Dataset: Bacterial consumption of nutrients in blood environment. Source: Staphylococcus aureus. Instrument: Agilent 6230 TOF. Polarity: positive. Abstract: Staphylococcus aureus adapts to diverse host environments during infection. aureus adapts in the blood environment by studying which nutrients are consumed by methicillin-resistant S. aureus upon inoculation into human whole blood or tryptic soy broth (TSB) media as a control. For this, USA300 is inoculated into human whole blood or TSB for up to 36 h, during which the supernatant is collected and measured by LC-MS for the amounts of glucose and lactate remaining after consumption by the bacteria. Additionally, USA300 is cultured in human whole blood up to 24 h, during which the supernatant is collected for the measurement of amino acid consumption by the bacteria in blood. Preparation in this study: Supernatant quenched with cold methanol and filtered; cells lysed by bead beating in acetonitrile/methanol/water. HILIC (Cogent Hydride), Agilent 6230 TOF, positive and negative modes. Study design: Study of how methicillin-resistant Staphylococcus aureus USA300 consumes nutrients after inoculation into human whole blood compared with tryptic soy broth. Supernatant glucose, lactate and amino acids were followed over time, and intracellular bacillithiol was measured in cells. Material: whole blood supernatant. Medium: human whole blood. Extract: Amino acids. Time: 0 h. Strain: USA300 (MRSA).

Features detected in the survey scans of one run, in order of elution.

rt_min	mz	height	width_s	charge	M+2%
13.67	194.163	2.9e4	23	-	-
13.67	215.118	2.5e4	39	-	-
13.67	298.324	1.5e4	14	-	-
13.67	429.265	1.1e4	13	-	-
13.67	191.066	7.9e3	13	-	-
13.69	278.212	2.1e4	255	-	-
13.69	339.194	1.3e4	19	-	-
13.69	287.094	1.2e4	132	-	-
13.71	249.830	3.4e4	12	-	-
13.71	374.241	2.2e4	13	2	-
13.71	322.190	1.9e4	45	-	-
13.71	170.073	9.3e3	6	-	-
13.71	266.166	9.1e3	8	-	-
13.71	150.163	8.5e3	14	-	-
13.71	189.064	8.4e3	16	-	-
13.72	250.175	2.8e4	10	-	-
13.72	335.300	1.1e4	11	-	-
13.74	343.852	9.5e3	12	-	-
13.74	253.830	8.8e3	14	-	-
13.74	285.278	8.4e3	11	-	-
13.74	303.096	8.1e3	11	-	-
13.76	217.043	1.4e4	13	-	-
13.76	263.172	9.7e3	22	-	-
13.76	272.095	7.7e3	13	-	-
13.77	317.128	1.5e4	43	-	-
13.77	309.144	1.1e4	28	-	-
13.77	192.071	1.1e4	11	-	-
13.77	213.208	8.8e3	15	-	-
13.79	315.033	8.1e3	28	-	-
13.81	189.059	9.6e3	34	-	-
13.82	203.101	8.2e3	5	-	-
13.84	533.611	3.7e4	15	3	-
13.84	280.190	1.0e4	9	-	-
13.86	307.143	8.9e3	9	-	-
13.86	266.162	8.8e3	9	-	-
13.86	198.211	8.0e3	11	-	-
13.87	606.280	1.0e4	18	-	-
13.89	182.097	1.9e4	8	-	-
13.89	285.105	1.1e4	16	-	-
13.89	228.198	9.0e3	153	-	-
13.89	397.525	8.9e3	16	-	-
13.89	179.540	8.0e3	62	-	-
13.89	351.184	7.7e3	9	-	-
13.91	445.295	9.3e3	17	-	-
13.91	303.094	8.2e3	24	-	-
13.92	538.942	8.5e3	15	3	-
13.94	598.288	2.9e4	18	2	-
13.94	281.154	1.1e4	33	-	-
13.94	609.282	1.1e4	19	-	-
13.94	268.250	9.8e3	23	-	-
13.94	200.036	9.4e3	11	-	-
13.94	203.099	8.5e3	17	-	-
13.96	127.032	3.4e4	30	-	-
13.96	595.283	1.1e4	18	-	-
13.96	236.090	1.0e4	7	-	-
13.96	266.154	9.6e3	9	-	-
13.96	327.121	9.4e3	21	-	-
13.96	272.090	7.8e3	22	-	-
13.97	213.102	1.1e4	8	-	-
13.99	222.109	1.1e4	16	-	-
14.01	281.248	1.2e4	21	-	-
14.01	233.087	1.1e4	16	-	-
14.01	142.079	7.7e3	29	-	-
14.02	254.237	2.6e4	17	-	-
14.02	182.114	2.0e4	8	-	-
14.04	263.092	1.4e4	54	-	-
14.04	246.123	9.6e3	5	-	-
14.04	113.048	8.9e3	26	-	-
14.04	254.106	8.2e3	12	-	-
14.04	305.129	7.8e3	18	-	-
14.06	323.164	7.7e3	22	-	-
14.06	428.918	7.7e3	7	-	-
14.07	262.098	9.9e3	53	-	-
14.09	217.045	1.5e4	48	-	-
14.11	127.047	3.1e4	19	-	-
14.11	307.140	1.0e4	10	-	-
14.11	277.145	9.4e3	12	-	-
14.11	276.082	8.3e3	14	-	-
14.12	351.188	8.9e3	14	-	-
14.14	311.152	2.0e4	122	-	-
14.14	309.145	1.1e4	13	-	-
14.14	191.064	8.4e3	16	-	-
14.16	428.225	1.9e4	23	3	-
14.16	428.911	8.0e3	5	-	-
14.19	251.121	2.1e4	124	-	-
14.19	175.029	1.5e4	12	-	-
14.19	641.827	8.1e3	20	2	-
14.21	293.149	2.0e4	27	-	-
14.21	271.106	1.6e4	25	-	-
14.21	309.142	1.1e4	21	-	-
14.24	151.627	2.7e4	25	-	-
14.25	171.090	1.6e4	71	-	-
14.27	132.087	2.7e4	70	-	-
14.27	235.121	1.6e4	18	-	-
14.27	246.124	1.0e4	22	-	-
14.27	236.090	1.0e4	9	-	-
14.27	381.217	8.0e3	43	-	-
14.29	238.115	1.1e4	68	-	-
14.29	170.074	9.2e3	9	-	-
14.30	228.099	2.3e4	58	-	-
14.30	112.554	1.2e4	26	-	-
14.30	247.192	1.1e4	32	-	-
14.30	222.108	1.0e4	11	-	-
14.32	250.181	2.8e4	111	-	-
14.32	297.281	1.2e4	24	-	-
14.32	281.148	9.8e3	7	-	-
14.32	142.075	9.4e3	9	-	-
14.34	192.062	9.3e3	12	-	-
14.35	216.081	7.9e3	7	-	-
14.37	322.187	1.7e4	13	-	-
14.37	350.324	1.2e4	14	-	-
14.37	251.176	9.1e3	28	-	-
14.37	277.147	8.7e3	20	-	-
14.37	203.100	8.2e3	33	-	-
14.39	297.153	8.9e3	22	-	-
14.39	290.231	7.9e3	22	-	-
14.39	399.241	7.9e3	7	-	-
14.40	303.095	8.6e3	31	-	-
14.40	272.095	8.5e3	20	-	-
14.40	254.110	8.4e3	12	-	-
14.42	293.146	2.2e4	33	-	-
14.42	158.967	1.1e4	17	-	-
14.42	222.111	1.0e4	4	-	-
14.42	225.209	9.9e3	19	-	-
14.45	112.552	1.3e4	68	-	-
14.45	142.080	8.6e3	16	-	-
14.47	302.968	8.8e3	17	-	-
14.47	323.182	8.0e3	11	-	-
14.49	228.097	2.2e4	17	-	-
14.49	235.125	1.6e4	7	-	-
14.50	176.040	7.8e3	8	-	-
14.52	285.101	1.2e4	40	-	-
14.52	192.076	9.5e3	13	-	-
14.52	315.030	9.0e3	33	-	-
14.52	351.187	8.5e3	13	-	-
14.54	295.154	2.9e4	158	-	-
14.54	271.108	1.7e4	81	-	-
14.54	323.173	8.4e3	12	-	-
14.54	305.135	8.0e3	22	-	-
14.55	127.068	3.0e4	18	-	-
14.55	307.140	9.7e3	50	-	-
14.57	182.104	2.2e4	44	-	-
14.57	307.263	1.2e4	12	-	-
14.57	149.579	9.6e3	52	-	-
14.57	189.062	8.6e3	31	-	-
14.57	273.092	7.8e3	15	-	-
14.59	205.062	1.6e4	99	-	-
14.59	233.085	1.2e4	10	-	-
14.59	189.058	8.6e3	19	-	-
14.60	127.032	3.2e4	18	-	-
14.62	222.109	1.1e4	20	-	-
14.62	309.145	1.0e4	20	-	-
14.62	262.098	9.7e3	22	-	-
14.62	199.127	7.7e3	7	-	-
14.64	84.995	1.4e4	63	-	-
14.64	236.100	1.1e4	13	-	-
14.65	223.095	1.7e4	65	-	-
14.67	76.036	1.8e4	135	-	-
14.67	170.079	1.2e4	26	-	-
14.70	279.149	1.4e4	19	-	-
14.70	265.176	1.3e4	123	-	-
14.70	147.980	9.7e3	318	-	-
14.70	188.055	8.4e3	9	-	-
14.70	216.082	8.1e3	19	-	-
14.72	228.101	2.2e4	12	-	-
14.74	249.107	1.5e4	60	-	-
14.74	175.025	1.3e4	14	-	-
14.74	176.040	8.0e3	11	-	-
14.75	322.191	1.8e4	39	-	-
14.75	142.078	9.1e3	31	-	-
14.75	266.146	9.0e3	16	-	-
14.77	132.084	2.3e4	10	-	-
14.79	323.173	8.8e3	4	-	-
14.82	200.035	1.0e4	23	-	-
14.82	302.966	8.6e3	21	-	-
14.84	235.126	1.6e4	18	-	-
14.84	263.170	1.1e4	34	-	-
14.84	285.103	1.1e4	21	-	-
14.84	277.151	1.0e4	6	-	-
14.84	191.063	8.9e3	35	-	-
14.85	217.045	1.4e4	17	-	-
14.89	215.119	2.4e4	110	-	-
14.89	246.069	1.4e4	16	-	-
14.89	264.217	1.4e4	18	-	-
14.89	213.104	1.3e4	87	-	-
14.89	236.087	9.4e3	8	-	-
14.89	251.176	8.7e3	7	-	-
14.90	113.049	8.1e3	38	-	-
14.94	127.046	3.3e4	59	-	-
14.94	132.087	2.7e4	12	-	-
14.94	235.121	1.6e4	28	-	-
14.95	222.113	1.0e4	11	-	-
14.97	178.124	3.2e4	155	-	-
14.97	200.031	9.5e3	16	-	-
14.99	241.106	3.2e4	25	-	-
14.99	232.105	1.1e4	82	-	-
14.99	273.092	8.3e3	9	-	-
14.99	266.142	7.8e3	9	-	-
15.00	309.148	9.9e3	5	-	-
15.00	277.148	9.5e3	9	-	-
